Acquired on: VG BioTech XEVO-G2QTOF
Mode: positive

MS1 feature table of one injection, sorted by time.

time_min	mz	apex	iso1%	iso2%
6.86	491.173	3.9e2	-	-
6.86	184.990	2.6e2	-	-
6.86	188.959	2.4e2	-	-
6.86	182.964	2.2e2	-	-
6.86	199.989	1.2e2	-	-
6.87	607.149	3.8e2	38	-
6.87	587.251	1.6e2	-	-
6.87	182.987	1.6e2	-	-
6.88	154.988	1.2e2	-	-
6.88	167.145	1.4e2	-	-
6.89	614.255	2.1e2	-	-
6.89	91.504	2.0e2	-	-
6.89	130.008	2.0e2	-	-
6.89	211.173	1.9e2	-	-
6.90	223.987	1.7e2	-	-
6.90	630.268	1.7e2	-	-
6.90	147.117	1.3e2	-	-
6.90	229.196	1.1e2	-	-
6.90	630.283	3.4e2	-	-
6.90	211.165	1.8e2	-	-
6.90	689.363	1.3e2	-	-
6.90	690.363	1.3e2	-	-
6.90	269.212	1.1e2	-	-
6.91	423.291	3.1e2	-	-
6.91	186.958	3.0e2	-	-
6.93	293.209	1.6e2	-	-
6.93	156.988	1.4e2	-	-
6.93	131.534	1.3e2	-	-
6.94	181.122	3.4e2	17	-
6.94	90.505	2.7e2	-	-
6.94	141.982	2.2e2	-	-
6.94	143.040	1.5e2	-	-
6.94	130.050	1.3e2	-	-
6.94	193.161	2.3e2	-	-
6.94	171.148	1.8e2	-	-
6.94	441.294	1.2e2	-	-
6.94	211.169	2.4e2	-	-
6.94	149.928	1.9e2	-	-
6.94	149.130	1.4e2	-	-
6.95	147.932	2.0e2	-	-
6.95	171.137	1.4e2	-	-
6.95	199.168	1.2e2	-	-
6.95	253.216	1.9e2	-	-
6.95	140.997	1.8e2	-	-
6.95	130.004	1.3e2	-	-
6.95	195.949	1.2e2	-	-
6.95	182.981	1.2e2	-	-
6.96	158.151	3.1e2	-	-
6.96	90.512	1.6e2	-	-
6.96	193.156	1.3e2	-	-
6.97	183.136	1.6e2	-	-
6.98	130.966	2.3e2	-	-
6.98	169.975	3.5e2	-	-
6.98	228.199	2.1e2	-	-
6.98	154.991	1.5e2	-	-
6.98	193.160	1.5e2	-	-
6.98	156.993	1.3e2	-	-
6.98	171.141	1.3e2	-	-
6.98	112.518	2.8e2	-	-
6.98	228.192	1.6e2	-	-
6.98	113.019	1.4e2	-	-
6.99	169.983	1.1e2	-	-
7.00	165.983	1.1e2	-	-
7.00	186.952	1.4e2	-	-
7.00	184.987	3.3e2	-	-
7.00	190.957	1.6e2	-	-
7.01	183.138	2.7e2	-	-
7.01	223.063	2.4e2	-	-
7.01	293.208	2.2e2	-	-
7.01	128.952	2.0e2	-	-
7.01	211.173	1.7e2	-	-
7.01	184.984	3.7e2	-	-
7.01	111.522	3.2e2	-	-
7.01	113.060	2.0e2	-	-
7.01	182.963	1.7e2	-	-
7.01	279.090	1.6e2	-	-
7.01	91.502	1.3e2	-	-
7.02	158.001	3.2e2	-	-
7.02	140.995	1.7e2	-	-
7.02	171.138	1.5e2	-	-
7.02	199.983	1.4e2	-	-
7.02	224.064	1.5e2	-	-
7.02	199.169	2.8e2	-	-
7.02	169.979	2.3e2	-	-
7.02	186.983	2.2e2	-	-
7.02	223.068	2.2e2	-	-
7.02	141.985	2.1e2	-	-
7.02	199.990	1.7e2	-	-
7.02	182.959	1.2e2	-	-
7.03	147.930	1.7e2	-	-
7.03	182.986	1.5e2	-	-
7.03	112.516	1.3e2	-	-
7.03	236.147	1.2e2	-	-
7.03	185.151	1.5e2	-	-
7.03	343.232	1.5e2	-	-
7.04	167.146	1.7e2	-	-
7.04	156.989	1.5e2	-	-
7.04	102.034	1.4e2	-	-
7.04	89.506	1.3e2	-	-
7.04	405.278	1.1e2	-	-
7.04	153.135	1.2e2	-	-
7.05	184.990	2.5e2	-	-
7.05	171.141	1.7e2	-	-
7.05	186.961	1.7e2	-	-
7.05	223.070	1.2e2	-	-
7.05	131.533	2.4e2	-	-
7.05	223.989	2.0e2	-	-
7.05	130.007	2.0e2	-	-
7.05	295.222	1.9e2	-	-
7.05	111.519	1.8e2	-	-
7.05	209.157	1.1e2	-	-
7.06	195.989	1.4e2	-	-
7.06	184.982	2.4e2	-	-
7.06	147.927	1.4e2	-	-
7.06	183.135	1.4e2	-	-
7.06	143.039	1.7e2	-	-
7.06	171.150	1.4e2	-	-
7.07	156.990	2.0e2	-	-
7.07	182.984	2.0e2	-	-
7.07	153.126	1.6e2	-	-
7.07	325.218	1.3e2	-	-
7.07	147.114	1.6e2	-	-
7.07	324.212	1.2e2	-	-
7.08	169.975	2.8e2	-	-
7.10	186.956	2.4e2	-	-
7.10	147.932	1.9e2	-	-
7.10	293.213	1.6e2	-	-
7.10	185.160	1.3e2	-	-
7.11	253.213	1.1e2	-	-
7.11	130.010	2.9e2	-	-
7.11	211.170	1.7e2	-	-
7.12	113.015	2.9e2	-	-
7.12	110.020	3.7e2	-	-
7.12	130.965	3.0e2	-	-
7.12	183.136	2.3e2	-	-
7.12	188.957	2.1e2	-	-
7.12	186.984	2.1e2	-	-
7.12	113.058	1.9e2	-	-
7.12	199.173	1.4e2	-	-
7.12	293.205	1.6e2	-	-
7.12	251.203	1.5e2	-	-
7.13	163.041	1.7e2	-	-
7.13	91.505	1.5e2	-	-
7.13	163.148	1.4e2	-	-
7.14	190.955	2.6e2	-	-
7.14	130.007	1.8e2	-	-
7.14	154.992	1.8e2	-	-
7.14	111.984	1.4e2	-	-
7.14	102.013	1.1e2	-	-
7.15	113.018	1.6e2	-	-
7.15	113.060	2.6e2	-	-
7.15	167.142	1.9e2	-	-
7.16	255.161	3.1e2	-	-
7.16	481.213	1.5e2	-	-
7.16	130.003	1.1e2	-	-
7.16	167.144	2.8e2	-	-
7.16	169.978	2.1e2	-	-
7.16	186.980	2.3e2	-	-
7.16	130.011	1.3e2	-	-
7.17	188.961	1.8e2	-	-
7.17	541.206	1.7e2	-	-
7.17	251.205	1.7e2	-	-
7.17	529.196	2.7e2	-	-
7.17	185.157	1.8e2	-	-
7.17	293.212	1.5e2	-	-
7.18	181.156	1.2e2	-	-
7.19	589.210	2.2e2	-	-
7.19	171.146	2.2e2	-	-
7.19	188.954	1.4e2	-	-
7.19	239.166	1.1e2	-	-
7.20	169.976	2.8e2	-	-
7.20	185.152	2.0e2	-	-
7.20	211.170	1.2e2	-	-
7.20	529.187	2.1e2	-	-
7.20	195.991	1.4e2	-	-
7.20	293.207	1.2e2	-	-
7.21	113.015	1.9e2	-	-
7.21	253.218	1.1e2	-	-
7.21	153.133	1.6e2	-	-
7.22	188.958	2.4e2	-	-
7.22	158.001	2.1e2	-	-
7.22	182.962	1.5e2	-	-
7.22	156.993	1.8e2	-	-
7.22	149.132	1.6e2	-	-
7.22	102.033	1.2e2	-	-
7.22	108.001	1.1e2	-	-
7.24	165.983	2.0e2	-	-
7.24	158.009	1.8e2	-	-
7.24	295.226	1.1e2	-	-
7.24	91.505	2.2e2	-	-
7.24	467.233	1.3e2	-	-
7.25	131.532	1.3e2	-	-
7.25	89.508	1.5e2	-	-
7.26	163.040	2.7e2	-	-
7.26	467.255	1.2e2	-	-
7.28	214.250	1.2e2	-	-
7.28	140.993	1.4e2	-	-
7.29	223.985	2.1e2	-	-
7.29	128.955	1.5e2	-	-
7.29	102.034	1.3e2	-	-
7.29	190.958	1.8e2	-	-
7.29	153.009	1.2e2	-	-
7.30	130.964	2.2e2	-	-
7.30	197.152	1.4e2	-	-
7.30	223.168	1.2e2	-	-
7.30	141.982	2.9e2	-	-
7.30	186.962	1.8e2	-	-
7.30	112.515	1.6e2	-	-
7.30	183.137	1.3e2	-	-
7.30	112.518	3.2e2	-	-
7.31	178.990	1.6e2	-	-
7.31	182.987	1.3e2	-	-
7.32	228.266	1.7e2	-	-
7.32	171.149	1.6e2	-	-
7.32	154.990	1.5e2	-	-
7.32	182.962	1.4e2	-	-
7.32	185.156	1.2e2	-	-
7.32	113.965	1.2e2	-	-
7.32	91.503	1.8e2	-	-
7.33	184.981	2.5e2	-	-
7.33	253.219	2.3e2	-	-
7.33	158.005	2.2e2	-	-
7.33	199.169	2.2e2	-	-
7.33	141.983	2.1e2	-	-
7.34	167.139	1.5e2	-	-
7.34	111.520	3.3e2	-	-
7.34	128.950	2.4e2	-	-
7.34	147.930	2.8e2	-	-
7.34	169.977	2.5e2	-	-
7.34	295.229	1.3e2	-	-
7.34	223.987	1.2e2	-	-
7.35	171.132	1.1e2	-	-
7.35	130.965	2.1e2	-	-
7.35	182.983	1.3e2	-	-
7.36	182.967	1.4e2	-	-
7.36	99.512	1.2e2	-	-
7.36	188.957	2.6e2	-	-
7.36	111.524	2.4e2	-	-
7.36	156.991	1.9e2	-	-
7.36	90.510	1.7e2	-	-
7.36	228.268	1.5e2	-	-
7.36	221.975	1.2e2	-	-
7.37	186.955	2.2e2	-	-
7.37	213.182	1.2e2	-	-
7.38	130.008	2.8e2	-	-
7.38	140.994	2.4e2	-	-
7.38	251.200	2.1e2	-	-
7.38	223.992	2.1e2	-	-
7.38	171.151	1.8e2	-	-
7.38	131.532	1.9e2	-	-
7.38	186.961	1.4e2	-	-
7.39	153.127	3.1e2	-	-
7.39	112.520	2.0e2	-	-
7.39	171.142	1.4e2	-	-
7.40	186.981	2.6e2	-	-
7.40	186.954	1.9e2	-	-
7.40	188.958	1.6e2	-	-
7.40	130.968	1.6e2	-	-
7.40	128.947	1.2e2	-	-
7.40	185.152	1.1e2	-	-
7.41	149.931	2.5e2	-	-
7.41	91.503	1.7e2	-	-
7.41	223.988	2.1e2	-	-
7.41	102.034	1.6e2	-	-
7.41	253.218	2.5e2	-	-
7.41	269.213	1.2e2	-	-
7.42	128.951	1.7e2	-	-
7.42	182.964	1.6e2	-	-
7.43	167.997	1.4e2	-	-
7.45	188.961	2.7e2	-	-
7.45	163.040	2.4e2	-	-
7.45	195.991	2.2e2	-	-
7.46	178.063	1.8e2	-	-
7.46	141.987	1.5e2	-	-
7.46	130.006	1.5e2	-	-
7.46	171.147	2.3e2	-	-
7.46	131.533	1.6e2	-	-
7.46	223.095	1.4e2	-	-
7.46	147.927	1.2e2	-	-
7.46	109.101	1.1e2	-	-
7.47	158.002	3.3e2	-	-
7.47	190.956	2.0e2	-	-
7.47	186.960	1.6e2	-	-
7.48	158.006	3.1e2	-	-
7.48	225.185	1.6e2	-	-
7.48	293.209	1.3e2	-	-
7.49	111.521	3.9e2	-	-
7.49	158.982	1.2e2	-	-
7.49	221.975	1.2e2	-	-
7.50	128.950	2.0e2	-	-
7.50	91.504	1.7e2	-	-
7.50	141.980	1.3e2	-	-
7.50	199.985	1.5e2	-	-
7.51	190.962	1.4e2	-	-
7.51	153.128	2.1e2	-	-
7.52	112.517	2.8e2	-	-
7.52	99.514	1.1e2	-	-
7.52	186.982	2.0e2	-	-
7.52	141.982	1.9e2	-	-
7.53	90.506	3.2e2	-	-
7.53	143.042	1.3e2	-	-
7.53	140.995	2.4e2	-	-
7.54	110.022	2.8e2	-	-
7.54	580.325	2.0e2	-	-
7.54	131.533	1.9e2	-	-
7.54	90.504	3.5e2	-	-
7.54	195.949	1.5e2	-	-
7.55	111.522	3.5e2	-	-
7.55	190.955	2.6e2	-	-
7.55	91.504	1.5e2	-	-
7.55	163.035	1.4e2	-	-
7.55	182.960	1.8e2	-	-
7.56	130.003	2.1e2	-	-
7.56	128.948	1.2e2	-	-
7.56	156.989	2.3e2	-	-
7.56	130.968	2.2e2	-	-
7.56	154.969	1.2e2	-	-
7.57	293.215	1.2e2	-	-
7.57	112.519	2.2e2	-	-
7.57	165.984	1.4e2	-	-
7.58	167.144	1.4e2	-	-
7.59	128.951	3.2e2	-	-
7.59	169.979	2.1e2	-	-
7.59	269.216	1.5e2	-	-
7.59	253.211	1.4e2	-	-
7.59	161.129	1.2e2	-	-
7.59	316.283	1.1e2	-	-
7.61	130.008	2.3e2	-	-
7.61	141.000	1.2e2	-	-
7.62	110.020	3.8e2	-	-
7.62	186.978	2.8e2	-	-
7.62	188.957	2.1e2	-	-
7.62	163.040	1.9e2	-	-
7.63	242.281	2.1e2	-	-
7.63	153.128	1.9e2	-	-
7.63	90.506	3.3e2	-	-
7.63	112.523	1.3e2	-	-
7.64	181.157	1.3e2	-	-
7.65	269.211	2.1e2	-	-
7.65	171.149	1.9e2	-	-
7.65	163.147	1.5e2	-	-
7.65	225.188	1.4e2	-	-
7.65	182.962	1.6e2	-	-
7.65	251.212	1.3e2	-	-
7.65	141.984	2.1e2	-	-
7.65	130.006	1.7e2	-	-
7.66	186.986	1.8e2	-	-
7.66	167.141	1.3e2	-	-
7.66	251.199	2.3e2	-	-
7.66	171.996	1.4e2	-	-
7.66	89.506	1.2e2	-	-
7.67	190.957	1.7e2	-	-
7.67	251.192	1.3e2	-	-
7.67	355.107	1.2e2	-	-
7.67	186.959	2.4e2	-	-
7.67	91.504	1.9e2	-	-
7.67	130.011	2.1e2	-	-
7.68	149.928	1.5e2	-	-
7.68	269.208	1.4e2	-	-
7.68	156.991	2.0e2	-	-
7.68	242.284	1.8e2	-	-
7.69	149.934	1.5e2	-	-
7.70	113.013	1.5e2	-	-
7.70	172.169	2.8e2	-	-
7.70	405.238	1.2e2	-	-
7.72	1059.346	1.8e2	-	-
7.72	295.228	1.6e2	-	-
7.72	293.215	1.3e2	-	-
7.73	1049.851	4.0e2	-	-
7.73	608.149	2.1e2	-	-
7.73	269.212	1.9e2	-	-
7.73	553.241	1.6e2	-	-
7.73	1050.839	1.5e2	-	-
7.73	589.219	1.4e2	-	-
7.73	552.198	1.2e2	-	-
7.73	647.177	1.2e2	-	-
7.74	305.576	2.6e2	54	-
7.74	494.204	2.4e2	-	-
7.74	141.985	2.4e2	-	-
7.74	651.137	1.8e2	-	-
7.74	649.171	1.2e2	-	-
7.74	580.681	1.2e2	-	-
7.78	316.104	3.5e2	35	-
7.78	169.977	2.3e2	-	-
7.78	91.501	1.6e2	-	-
7.78	251.208	1.7e2	-	-
7.78	326.596	1.1e2	-	-
7.79	188.954	1.7e2	-	-
7.80	186.982	2.4e2	-	-
7.80	281.250	1.8e2	-	-
7.81	163.039	2.0e2	-	-
7.81	153.127	1.2e2	-	-
7.81	132.529	1.2e2	-	-
7.81	143.959	1.9e2	-	-
7.81	128.949	1.6e2	-	-
7.81	195.176	1.3e2	-	-
7.81	110.016	1.2e2	-	-
7.82	190.957	2.1e2	-	-
7.82	197.156	1.6e2	-	-
7.82	101.072	1.6e2	-	-
